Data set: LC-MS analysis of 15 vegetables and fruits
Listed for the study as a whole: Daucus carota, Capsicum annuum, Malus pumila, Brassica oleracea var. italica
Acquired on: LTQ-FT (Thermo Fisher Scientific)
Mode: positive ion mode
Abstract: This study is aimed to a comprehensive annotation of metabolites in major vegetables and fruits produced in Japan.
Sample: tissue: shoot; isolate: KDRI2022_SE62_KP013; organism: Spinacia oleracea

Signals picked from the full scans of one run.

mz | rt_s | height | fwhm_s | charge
361.091 | 3690 | 6.6e4 | 20 | -
1198.112 | 3690 | 6.2e4 | 30 | 2
677.018 | 3690 | 5.3e4 | 59 | -
353.086 | 3690 | 5.0e4 | 17 | -
589.193 | 3690 | 4.6e4 | 16 | -
674.480 | 3690 | 4.5e4 | 59 | -
631.279 | 3690 | 2.9e4 | 19 | -
901.385 | 3690 | 2.2e4 | 27 | -
203.179 | 3690 | 2.1e4 | 30 | -
247.169 | 3690 | 2.0e4 | 34 | -
611.599 | 3690 | 1.9e4 | 36 | -
235.169 | 3690 | 1.8e4 | 44 | -
802.925 | 3690 | 1.8e4 | 27 | -
820.359 | 3690 | 1.7e4 | 34 | -
1148.464 | 3690 | 1.7e4 | 17 | -
776.386 | 3694 | 5.2e4 | 47 | -
517.718 | 3694 | 5.0e4 | 46 | 2
671.962 | 3694 | 3.8e4 | 54 | -
964.822 | 3694 | 3.7e4 | 64 | -
191.179 | 3694 | 3.5e4 | 30 | -
955.453 | 3694 | 2.9e4 | 39 | 2
801.919 | 3694 | 2.9e4 | 30 | 2
1010.375 | 3694 | 2.2e4 | 31 | -
846.063 | 3694 | 2.0e4 | 47 | -
670.710 | 3694 | 1.8e4 | 34 | -
929.371 | 3694 | 1.8e4 | 46 | -
839.161 | 3694 | 1.7e4 | 23 | -
615.279 | 3694 | 1.6e4 | 36 | -
676.591 | 3694 | 1.5e4 | 54 | -
763.373 | 3694 | 1.4e4 | 40 | -
793.903 | 3699 | 7.9e4 | 34 | -
633.293 | 3699 | 7.5e4 | 20 | 1
748.641 | 3699 | 3.3e4 | 36 | -
956.448 | 3699 | 1.6e4 | 30 | -
791.350 | 3702 | 1.4e5 | 20 | 1
649.345 | 3702 | 1.1e5 | 15 | -
812.395 | 3702 | 7.7e4 | 15 | -
325.237 | 3702 | 7.3e4 | 15 | -
629.299 | 3702 | 4.5e4 | 16 | -
977.421 | 3702 | 2.8e4 | 36 | 1
